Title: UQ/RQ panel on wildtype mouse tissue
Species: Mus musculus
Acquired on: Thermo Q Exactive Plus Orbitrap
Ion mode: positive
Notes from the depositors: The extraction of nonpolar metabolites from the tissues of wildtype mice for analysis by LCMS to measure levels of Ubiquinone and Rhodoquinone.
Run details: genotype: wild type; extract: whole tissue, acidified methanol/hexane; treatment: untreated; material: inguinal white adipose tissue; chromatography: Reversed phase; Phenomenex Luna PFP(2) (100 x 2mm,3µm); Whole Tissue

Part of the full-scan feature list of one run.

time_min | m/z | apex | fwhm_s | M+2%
1.65 | 605.5 | 1.4e4 | 1 | -
1.67 | 605.5 | 1.5e4 | 1 | -
1.68 | 685.2 | 1.4e4 | 7 | -
1.68 | 686.5 | 9.9e3 | 4 | -
1.68 | 634.5 | 1.2e4 | 30 | -
1.69 | 782.6 | 9.6e3 | 22 | -
1.69 | 603.5 | 1.3e4 | 3 | -
1.71 | 815.7 | 1.1e4 | 3 | -
1.72 | 605.5 | 1.5e4 | 1 | -
1.72 | 610.2 | 1.2e4 | 38 | -
1.72 | 603.5 | 1.2e4 | 1 | -
1.73 | 605.5 | 1.3e4 | 1 | -
1.74 | 620.4 | 1.3e4 | 10 | -
1.75 | 642.5 | 1.0e4 | 5 | -
1.75 | 605.5 | 1.4e4 | 2 | -
1.77 | 603.5 | 1.2e4 | 3 | -
1.77 | 815.7 | 9.8e3 | 1 | -
1.78 | 605.5 | 1.4e4 | 1 | -
1.78 | 815.7 | 9.6e3 | 2 | -
1.79 | 603.5 | 1.3e4 | 2 | -
1.80 | 663.5 | 2.8e4 | 32 | -
1.80 | 620.4 | 1.5e4 | 8 | -
1.80 | 605.5 | 1.4e4 | 1 | -
1.80 | 644.5 | 9.2e3 | 38 | -
1.81 | 759.2 | 1.3e4 | 136 | -
1.81 | 734.6 | 1.4e4 | 4 | -
1.82 | 815.7 | 9.6e3 | 1 | -
1.82 | 605.5 | 1.6e4 | 2 | -
1.83 | 708.5 | 1.3e4 | 28 | -
1.83 | 603.5 | 1.3e4 | 2 | -
1.85 | 815.7 | 1.0e4 | 1 | -
1.87 | 603.5 | 1.3e4 | 2 | -
1.87 | 605.5 | 1.6e4 | 2 | -
1.87 | 836.5 | 1.4e4 | 15 | -
1.88 | 758.6 | 1.3e4 | 5 | -
1.90 | 708.5 | 1.2e4 | 6 | -
1.91 | 815.7 | 1.1e4 | 3 | -
1.94 | 768.6 | 3.2e4 | 20 | -
1.94 | 605.5 | 1.4e4 | 2 | -
1.95 | 836.5 | 1.2e4 | 13 | -
1.96 | 603.5 | 1.4e4 | 4 | -
1.97 | 605.5 | 1.7e4 | 2 | -
1.98 | 603.5 | 1.3e4 | 1 | -
2.01 | 603.5 | 1.2e4 | 2 | -
2.02 | 605.5 | 1.5e4 | 2 | -
2.02 | 815.7 | 1.1e4 | 3 | -
2.02 | 818.6 | 9.6e3 | 20 | -
2.03 | 605.5 | 1.4e4 | 1 | -
2.05 | 815.7 | 1.0e4 | 2 | -
2.06 | 605.5 | 1.4e4 | 1 | -
2.06 | 603.5 | 1.1e4 | 1 | -
2.07 | 603.5 | 1.3e4 | 1 | -
2.09 | 605.5 | 1.3e4 | 1 | -
2.09 | 603.5 | 1.3e4 | 1 | -
2.10 | 768.6 | 3.7e4 | 9 | -
2.10 | 603.5 | 1.4e4 | 1 | -
2.10 | 815.7 | 9.3e3 | 2 | -
2.11 | 605.5 | 1.5e4 | 2 | -
2.12 | 603.5 | 1.4e4 | 1 | -
2.14 | 678.5 | 9.2e3 | 2 | -
2.14 | 603.5 | 1.3e4 | 1 | -
2.14 | 815.7 | 9.1e3 | 1 | -
2.15 | 605.5 | 1.6e4 | 2 | -
2.17 | 603.5 | 1.4e4 | 1 | -
2.17 | 605.5 | 1.3e4 | 1 | -
2.18 | 603.5 | 1.5e4 | 2 | -
2.19 | 663.5 | 2.9e4 | 15 | -
2.19 | 605.5 | 1.6e4 | 1 | -
2.19 | 815.7 | 1.1e4 | 3 | -
2.19 | 758.6 | 1.3e4 | 24 | -
2.20 | 603.5 | 1.5e4 | 1 | -
2.21 | 734.6 | 1.4e4 | 35 | -
2.21 | 603.5 | 1.8e4 | 3 | -
2.21 | 601.5 | 1.3e4 | 12 | -
2.21 | 761.6 | 1.0e4 | 46 | -
2.21 | 605.5 | 1.5e4 | 1 | -
2.21 | 815.7 | 9.5e3 | 3 | -
2.23 | 768.6 | 3.6e4 | 16 | -
2.24 | 605.5 | 1.5e4 | 2 | -
2.24 | 836.5 | 1.1e4 | 8 | -
2.26 | 605.6 | 1.5e4 | 1 | -
2.27 | 815.7 | 9.9e3 | 2 | -
2.28 | 628.5 | 1.1e4 | 46 | -
2.29 | 603.5 | 1.4e4 | 2 | -
2.30 | 603.5 | 1.3e4 | 1 | -
2.31 | 605.5 | 1.4e4 | 2 | -
2.32 | 603.5 | 1.3e4 | 1 | -
2.35 | 620.4 | 1.7e4 | 43 | -
2.36 | 605.5 | 1.5e4 | 3 | -
2.37 | 627.5 | 1.6e4 | 16 | -
2.38 | 815.7 | 1.0e4 | 5 | -
2.38 | 605.5 | 1.5e4 | 1 | -
2.39 | 766.5 | 1.2e4 | 22 | -
2.39 | 768.6 | 3.5e4 | 53 | -
2.39 | 603.5 | 1.5e4 | 5 | -
2.40 | 605.5 | 1.6e4 | 1 | -
2.41 | 605.5 | 1.5e4 | 2 | -
2.41 | 603.5 | 1.4e4 | 1 | -
2.43 | 836.5 | 1.1e4 | 1 | -
2.44 | 769.6 | 1.8e4 | 78 | -
2.45 | 815.7 | 1.0e4 | 4 | -
2.47 | 605.5 | 1.5e4 | 2 | -
2.48 | 815.7 | 9.3e3 | 2 | -
2.49 | 818.6 | 9.9e3 | 16 | -
2.50 | 603.5 | 1.5e4 | 3 | -
2.51 | 815.7 | 8.9e3 | 2 | -
2.51 | 605.5 | 1.4e4 | 2 | -
2.52 | 644.5 | 9.0e3 | 68 | -
2.52 | 603.5 | 1.4e4 | 1 | -
2.52 | 605.5 | 1.3e4 | 1 | -
2.53 | 603.5 | 1.2e4 | 1 | -
2.55 | 818.6 | 9.1e3 | 5 | -
2.55 | 603.5 | 1.3e4 | 1 | -
2.56 | 744.6 | 1.2e4 | 28 | -
2.56 | 836.5 | 1.3e4 | 11 | -
2.56 | 766.5 | 1.2e4 | 3 | -
2.56 | 603.5 | 1.3e4 | 1 | -
2.58 | 815.7 | 9.9e3 | 2 | -
2.58 | 605.5 | 1.4e4 | 1 | -
2.59 | 603.5 | 1.3e4 | 1 | -
2.59 | 815.7 | 9.5e3 | 1 | -
2.60 | 758.6 | 1.4e4 | 17 | -
2.60 | 605.5 | 1.4e4 | 1 | -
2.60 | 603.5 | 1.2e4 | 2 | -
2.62 | 619.5 | 9.3e3 | 3 | -
2.63 | 605.5 | 1.5e4 | 2 | -
2.63 | 663.5 | 2.6e4 | 19 | -
2.63 | 664.5 | 2.4e4 | 30 | -
2.63 | 603.5 | 1.4e4 | 3 | -
2.63 | 818.6 | 9.3e3 | 2 | -
2.64 | 836.5 | 1.1e4 | 3 | -
2.64 | 815.7 | 9.2e3 | 3 | -
2.66 | 758.6 | 1.3e4 | 6 | -
2.66 | 815.7 | 1.0e4 | 1 | -
2.66 | 605.5 | 1.4e4 | 2 | -
2.66 | 627.5 | 1.6e4 | 53 | -
2.66 | 605.5 | 1.6e4 | 1 | -
2.66 | 836.5 | 1.3e4 | 20 | -
2.68 | 759.2 | 1.2e4 | 27 | -
2.69 | 603.5 | 1.4e4 | 2 | -
2.70 | 603.5 | 1.3e4 | 1 | -
2.70 | 815.7 | 9.5e3 | 3 | -
2.71 | 605.5 | 1.6e4 | 3 | -
2.72 | 603.5 | 1.4e4 | 1 | -
2.73 | 815.7 | 1.1e4 | 2 | -
2.74 | 818.6 | 9.8e3 | 36 | -
2.75 | 603.5 | 1.8e4 | 4 | -
2.75 | 605.5 | 1.5e4 | 1 | -
2.75 | 815.7 | 1.1e4 | 3 | -
2.77 | 605.5 | 1.6e4 | 2 | -
2.79 | 760.6 | 2.2e4 | 34 | -
2.79 | 815.7 | 9.8e3 | 2 | -
2.80 | 603.5 | 1.5e4 | 1 | -
2.80 | 605.5 | 1.5e4 | 1 | -
2.81 | 603.5 | 1.4e4 | 2 | -
2.83 | 605.5 | 1.4e4 | 2 | -
2.84 | 815.7 | 9.0e3 | 2 | -
2.85 | 603.5 | 1.5e4 | 5 | -
2.87 | 605.5 | 1.6e4 | 2 | -
2.88 | 605.5 | 1.3e4 | 1 | -
2.88 | 610.2 | 1.2e4 | 108 | -
2.89 | 734.6 | 1.5e4 | 36 | -
2.91 | 758.6 | 1.4e4 | 32 | -
2.91 | 815.7 | 9.2e3 | 1 | -
2.93 | 759.2 | 1.3e4 | 76 | -
2.95 | 815.7 | 9.9e3 | 2 | -
2.95 | 605.5 | 1.5e4 | 2 | -
2.97 | 601.5 | 1.3e4 | 20 | -
2.97 | 663.5 | 3.5e4 | 25 | -
2.98 | 603.5 | 1.6e4 | 3 | -
2.99 | 605.5 | 1.5e4 | 1 | -
2.99 | 836.5 | 1.0e4 | 1 | -
3.01 | 605.5 | 1.5e4 | 7 | -
3.03 | 603.5 | 1.4e4 | 11 | -
3.09 | 684.2 | 1.7e4 | 32 | -
3.14 | 815.7 | 1.1e4 | 25 | -
3.22 | 603.5 | 1.4e4 | 15 | -
3.29 | 605.5 | 1.6e4 | 6 | -
3.35 | 758.6 | 1.4e4 | 14 | -
3.37 | 605.5 | 1.4e4 | 5 | -
3.40 | 605.5 | 1.5e4 | 2 | -
3.45 | 844.7 | 3.5e4 | 2 | -
3.45 | 760.6 | 3.4e4 | 36 | -
3.45 | 605.5 | 3.2e4 | 6 | -
3.45 | 629.3 | 3.0e4 | 3 | -
3.45 | 613.3 | 3.0e4 | 4 | -
3.45 | 817.5 | 2.9e4 | 4 | -
3.45 | 730.5 | 2.7e4 | 3 | -
3.45 | 672.7 | 2.3e4 | 2 | -
3.45 | 673.4 | 2.0e4 | 3 | -
3.45 | 750.7 | 2.0e4 | 2 | -
3.45 | 808.7 | 1.9e4 | 2 | -
3.45 | 621.4 | 1.8e4 | 2 | -
3.45 | 774.5 | 1.8e4 | 2 | -
3.45 | 804.7 | 1.8e4 | 3 | -
3.45 | 611.2 | 1.4e4 | 6 | -
3.45 | 819.7 | 1.4e4 | 4 | -
3.45 | 815.7 | 1.2e4 | 6 | -
3.45 | 648.6 | 1.2e4 | 4 | -
3.45 | 770.7 | 1.1e4 | 2 | -
3.45 | 794.6 | 1.0e4 | 9 | -
3.45 | 629.5 | 9.3e3 | 3 | -
3.47 | 680.5 | 1.4e4 | 6 | -
3.48 | 758.6 | 1.6e4 | 20 | -
3.58 | 605.5 | 1.5e4 | 4 | -
3.63 | 815.7 | 9.8e3 | 7 | -
3.64 | 603.5 | 1.3e4 | 9 | -
3.66 | 684.2 | 1.5e4 | 42 | -
3.71 | 605.5 | 1.6e4 | 7 | -
3.77 | 815.7 | 9.8e3 | 6 | -
3.79 | 603.5 | 1.2e4 | 2 | -
3.81 | 815.7 | 9.1e3 | 3 | -
3.84 | 744.6 | 2.3e4 | 24 | -
3.84 | 605.5 | 2.2e4 | 3 | -
3.86 | 760.6 | 2.8e4 | 19 | -
3.86 | 758.6 | 2.0e4 | 5 | -
3.87 | 628.5 | 1.2e4 | 9 | -
3.88 | 702.5 | 1.2e4 | 7 | -
3.92 | 644.5 | 1.7e4 | 7 | -
3.93 | 760.6 | 3.7e4 | 4 | -
3.93 | 702.5 | 1.6e4 | 2 | -
3.94 | 766.5 | 2.4e4 | 7 | -
3.95 | 605.6 | 2.9e4 | 15 | -
3.95 | 627.5 | 1.9e4 | 21 | -
3.95 | 672.5 | 1.8e4 | 6 | -
3.96 | 734.6 | 3.1e4 | 10 | -
3.96 | 732.6 | 1.9e4 | 9 | -
3.96 | 680.5 | 1.8e4 | 4 | -
3.96 | 703.5 | 1.2e4 | 10 | -
3.96 | 847.6 | 9.0e3 | 10 | -
3.97 | 760.6 | 4.2e4 | 2 | -
3.97 | 644.5 | 2.3e4 | 3 | -
3.98 | 656.5 | 9.0e3 | 6 | -
3.99 | 768.6 | 3.8e4 | 17 | -
3.99 | 766.5 | 3.1e4 | 3 | -
3.99 | 734.6 | 3.0e4 | 9 | -
3.99 | 792.6 | 2.2e4 | 20 | -
3.99 | 693.5 | 1.7e4 | 7 | -
3.99 | 815.7 | 1.6e4 | 14 | -
4.00 | 744.6 | 4.1e4 | 14 | -
4.00 | 758.6 | 3.8e4 | 22 | -
4.00 | 789.6 | 1.9e4 | 12 | -
4.00 | 686.5 | 1.8e4 | 6 | -
4.00 | 751.6 | 1.6e4 | 7 | -
4.00 | 819.5 | 1.0e4 | 14 | -
4.01 | 644.5 | 3.3e4 | 2 | -
4.01 | 600.5 | 2.8e4 | 7 | -
4.01 | 762.6 | 1.3e4 | 17 | -
4.01 | 731.6 | 1.2e4 | 8 | -
4.02 | 688.5 | 2.7e4 | 7 | -
4.02 | 702.5 | 2.5e4 | 6 | -
4.02 | 610.6 | 2.4e4 | 5 | -
4.02 | 872.7 | 2.2e4 | 17 | -
4.02 | 680.5 | 2.1e4 | 4 | -
4.02 | 735.6 | 2.0e4 | 10 | -
4.02 | 834.6 | 1.1e4 | 14 | -
4.03 | 659.5 | 1.2e4 | 6 | -
4.04 | 776.6 | 3.4e4 | 15 | -
4.04 | 732.6 | 2.3e4 | 4 | -
4.04 | 648.5 | 2.0e4 | 7 | -
4.04 | 656.5 | 1.7e4 | 4 | -
4.04 | 770.6 | 1.5e4 | 15 | -
4.04 | 640.5 | 1.3e4 | 2 | -
4.04 | 643.5 | 1.2e4 | 6 | -
4.05 | 753.6 | 3.8e4 | 12 | -
4.05 | 767.5 | 2.0e4 | 23 | -
4.05 | 774.6 | 1.7e4 | 9 | -
4.05 | 714.5 | 1.2e4 | 10 | -
4.05 | 633.4 | 1.1e4 | 6 | -
4.05 | 743.5 | 1.1e4 | 4 | -
4.05 | 737.5 | 1.0e4 | 7 | -
4.05 | 914.8 | 1.0e4 | 15 | -
4.05 | 820.5 | 9.7e3 | 9 | -
4.06 | 840.5 | 2.8e4 | 14 | -
4.06 | 612.5 | 2.7e4 | 7 | -
4.06 | 707.5 | 1.2e4 | 7 | -
4.06 | 687.5 | 1.0e4 | 6 | -
4.06 | 902.8 | 9.7e3 | 9 | -
4.07 | 672.5 | 4.4e4 | 7 | -
4.07 | 688.5 | 4.1e4 | 3 | -
4.07 | 735.5 | 2.6e4 | 3 | -
4.07 | 645.4 | 1.6e4 | 9 | -
4.07 | 728.6 | 1.3e4 | 7 | -
4.07 | 796.5 | 1.1e4 | 14 | -
4.07 | 705.5 | 1.1e4 | 9 | -
4.07 | 690.5 | 9.8e3 | 6 | -
4.07 | 834.5 | 9.5e3 | 14 | -
4.08 | 766.5 | 3.9e4 | 14 | -
4.08 | 602.5 | 2.5e4 | 4 | -
4.08 | 622.4 | 1.3e4 | 14 | -
4.08 | 909.7 | 1.3e4 | 3 | -
4.08 | 938.5 | 1.2e4 | 10 | -
4.08 | 738.5 | 1.1e4 | 7 | -
4.09 | 893.7 | 3.0e4 | 4 | -
4.09 | 700.6 | 2.9e4 | 7 | -
4.09 | 751.5 | 2.4e4 | 4 | -
4.09 | 874.8 | 1.3e4 | 4 | -
4.09 | 698.5 | 1.3e4 | 5 | -
4.10 | 817.5 | 4.0e4 | 8 | -
4.10 | 833.4 | 2.2e4 | 9 | -
4.10 | 731.6 | 2.0e4 | 7 | -
4.10 | 898.8 | 1.9e4 | 7 | -
4.10 | 643.5 | 1.9e4 | 4 | -
4.10 | 908.5 | 1.3e4 | 9 | -
4.10 | 883.8 | 9.8e3 | 3 | -
4.10 | 691.5 | 9.4e3 | 6 | -
4.10 | 662.4 | 9.2e3 | 8 | -
4.11 | 693.5 | 3.5e4 | 9 | -
4.11 | 774.6 | 3.0e4 | 14 | -
4.11 | 855.7 | 2.3e4 | 6 | -
4.11 | 604.0 | 2.1e4 | 3 | -
4.11 | 602.4 | 2.1e4 | 2 | -
4.11 | 787.6 | 1.5e4 | 9 | -
4.11 | 618.4 | 1.4e4 | 14 | -
4.11 | 605.4 | 1.4e4 | 12 | -
4.11 | 857.8 | 1.3e4 | 7 | -
4.11 | 912.7 | 1.3e4 | 3 | -
4.11 | 638.7 | 1.3e4 | 3 | -
4.11 | 886.7 | 9.8e3 | 10 | -
4.11 | 727.5 | 9.6e3 | 12 | -
4.11 | 888.8 | 9.5e3 | 10 | -
4.11 | 901.8 | 8.9e3 | 9 | -
4.12 | 600.5 | 4.0e4 | 6 | -
4.12 | 676.4 | 3.1e4 | 2 | -
4.12 | 652.5 | 1.7e4 | 6 | -
4.12 | 771.6 | 1.5e4 | 7 | -
4.12 | 637.4 | 1.3e4 | 11 | -
4.12 | 749.5 | 1.3e4 | 16 | -
4.12 | 721.5 | 1.1e4 | 10 | -
4.13 | 611.6 | 2.0e4 | 2 | -
4.13 | 687.5 | 1.9e4 | 4 | -
4.13 | 610.5 | 1.6e4 | 7 | -
4.13 | 712.5 | 1.5e4 | 5 | -
4.13 | 638.5 | 1.1e4 | 6 | -
4.14 | 656.5 | 3.0e4 | 6 | -
4.14 | 657.5 | 2.3e4 | 5 | -
4.14 | 650.5 | 1.8e4 | 3 | -
4.14 | 839.1 | 1.8e4 | 13 | -
4.14 | 694.5 | 1.4e4 | 9 | -
4.14 | 646.5 | 1.2e4 | 4 | -
4.14 | 801.6 | 1.2e4 | 4 | -
4.15 | 897.7 | 3.0e4 | 8 | -
4.15 | 878.5 | 2.6e4 | 9 | -
4.15 | 868.1 | 1.4e4 | 12 | -
4.15 | 939.6 | 1.4e4 | 7 | -
4.16 | 612.5 | 4.5e4 | 11 | -
4.16 | 614.5 | 4.3e4 | 22 | -
4.16 | 723.0 | 3.4e4 | 11 | -
4.16 | 607.0 | 2.2e4 | 11 | -
4.16 | 740.6 | 2.0e4 | 13 | -
4.16 | 907.5 | 1.9e4 | 8 | -
4.16 | 652.5 | 1.9e4 | 7 | -
4.16 | 710.5 | 1.7e4 | 9 | -
4.16 | 636.5 | 1.7e4 | 13 | -
4.16 | 936.6 | 1.6e4 | 6 | -
4.16 | 847.6 | 1.5e4 | 10 | -
4.16 | 821.6 | 1.2e4 | 8 | -
4.16 | 842.6 | 9.6e3 | 13 | -
4.17 | 700.6 | 4.3e4 | 5 | -
4.17 | 730.6 | 4.0e4 | 25 | -
4.17 | 649.5 | 3.7e4 | 4 | -
4.17 | 751.6 | 3.6e4 | 12 | -
4.17 | 665.0 | 3.2e4 | 10 | -
4.17 | 896.7 | 3.1e4 | 8 | -
4.17 | 670.5 | 2.7e4 | 17 | -
4.17 | 687.5 | 2.6e4 | 5 | -
4.17 | 659.5 | 2.5e4 | 7 | -
4.17 | 881.3 | 2.1e4 | 7 | -
4.17 | 810.1 | 1.9e4 | 14 | -
4.17 | 694.5 | 1.8e4 | 6 | -
4.17 | 738.5 | 1.7e4 | 6 | -
4.17 | 852.6 | 1.7e4 | 2 | -
4.17 | 757.5 | 1.6e4 | 13 | -
4.17 | 854.6 | 1.6e4 | 27 | -
4.17 | 708.0 | 1.3e4 | 11 | -
4.17 | 956.7 | 1.1e4 | 7 | -
4.17 | 635.0 | 9.7e3 | 15 | -
4.17 | 650.0 | 9.6e3 | 10 | -
4.18 | 773.4 | 3.0e4 | 21 | -
4.18 | 608.5 | 1.6e4 | 10 | -
4.19 | 606.5 | 4.1e4 | 12 | -
4.19 | 600.5 | 4.1e4 | 11 | -
4.19 | 809.6 | 4.0e4 | 17 | -
4.19 | 656.5 | 3.9e4 | 3 | -
4.19 | 620.0 | 3.6e4 | 10 | -
4.19 | 731.6 | 3.6e4 | 8 | -
4.19 | 752.1 | 2.8e4 | 12 | -
4.19 | 636.0 | 2.7e4 | 10 | -
4.19 | 703.5 | 2.5e4 | 9 | -
4.19 | 781.6 | 2.2e4 | 21 | -
4.19 | 696.5 | 2.1e4 | 10 | -
4.19 | 871.7 | 1.9e4 | 4 | -
4.19 | 613.5 | 1.9e4 | 7 | -
4.19 | 818.6 | 1.8e4 | 20 | -
4.19 | 795.5 | 1.7e4 | 8 | -
4.19 | 617.4 | 1.7e4 | 8 | -
4.19 | 737.5 | 1.6e4 | 17 | -
4.19 | 766.1 | 1.4e4 | 10 | -
4.19 | 605.5 | 1.4e4 | 10 | -
4.19 | 940.7 | 1.1e4 | 2 | -
